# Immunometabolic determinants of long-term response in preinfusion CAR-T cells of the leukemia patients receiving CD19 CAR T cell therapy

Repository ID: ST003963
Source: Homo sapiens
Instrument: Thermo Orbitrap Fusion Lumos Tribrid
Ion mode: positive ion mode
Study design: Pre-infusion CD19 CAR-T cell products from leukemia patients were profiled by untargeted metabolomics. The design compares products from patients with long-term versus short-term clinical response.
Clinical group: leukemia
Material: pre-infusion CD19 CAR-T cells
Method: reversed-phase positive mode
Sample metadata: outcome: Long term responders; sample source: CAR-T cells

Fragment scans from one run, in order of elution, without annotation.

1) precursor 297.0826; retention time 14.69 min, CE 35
283.031:85 281.052:100 267.000:78 265.020:23 248.989:3 229.002:5 227.023:4 225.043:26 91.057:21 73.047:30

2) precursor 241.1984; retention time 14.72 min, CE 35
241.199:37 225.043:3 213.167:7 115.057:9 93.037:100 75.026:81

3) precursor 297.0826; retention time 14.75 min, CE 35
285.010:4 283.031:100 281.051:36 266.999:84 265.020:11 229.002:5 227.022:7 225.043:25 91.057:27 73.047:30

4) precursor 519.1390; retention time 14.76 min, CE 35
503.110:6 415.037:23 359.029:9 344.977:19 299.062:100 283.031:10 281.051:28 239.095:5 225.043:6 223.064:3 221.084:6 167.055:22 149.045:33 91.057:10 73.047:13

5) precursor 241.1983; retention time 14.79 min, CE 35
241.199:40 225.043:4 213.167:7 115.057:7 93.037:100 75.026:73

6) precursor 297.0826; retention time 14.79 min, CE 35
283.031:85 281.051:100 267.000:76 265.020:24 229.002:4 227.022:4 225.043:26 223.028:3 209.012:3 91.057:23 73.047:29

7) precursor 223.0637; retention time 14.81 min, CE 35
212.988:5 211.009:81 209.012:100 207.033:13 196.905:3 192.998:9 192.980:4 191.001:9 126.985:3 105.034:5 95.085:10 93.036:12 91.057:9 87.105:3 86.093:3 81.070:4 79.021:3 75.044:4 75.026:11 73.047:17

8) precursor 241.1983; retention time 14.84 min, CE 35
241.199:39 225.043:3 213.167:6 115.057:8 93.036:100 75.026:58

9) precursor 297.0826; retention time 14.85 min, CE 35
283.031:85 281.052:100 267.000:83 265.020:24 248.989:4 229.002:5 227.023:4 225.043:25 223.028:3 209.012:3 91.057:24 73.047:34

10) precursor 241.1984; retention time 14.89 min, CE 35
241.199:39 225.043:4 213.167:6 115.057:8 93.036:100 75.026:66

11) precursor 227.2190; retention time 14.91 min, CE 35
224.021:53 178.287:100 178.279:59 134.254:51 97.426:50 93.357:53 85.042:49 84.261:48 83.231:51 74.473:49 67.288:49 63.873:46 54.787:56

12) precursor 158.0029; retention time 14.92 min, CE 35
151.491:96 137.713:85 91.593:75 91.064:81 90.149:79 76.466:86 74.157:85 72.231:72 55.261:100 54.384:94 52.867:87 50.712:99

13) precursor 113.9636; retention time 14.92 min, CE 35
108.488:93 95.293:100 80.935:93 61.398:87 58.244:93 53.839:99 50.133:96

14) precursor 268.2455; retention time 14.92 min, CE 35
252.003:90 174.214:92 168.181:100 145.852:88

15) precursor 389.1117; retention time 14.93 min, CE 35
366.829:22 262.444:21 178.286:46 157.571:19 149.644:27 149.637:44 149.631:63 149.625:93 149.617:100 149.611:71 149.604:34 149.598:23 149.585:27 140.187:20 121.761:19 113.562:21 109.558:22 106.083:17 86.545:20
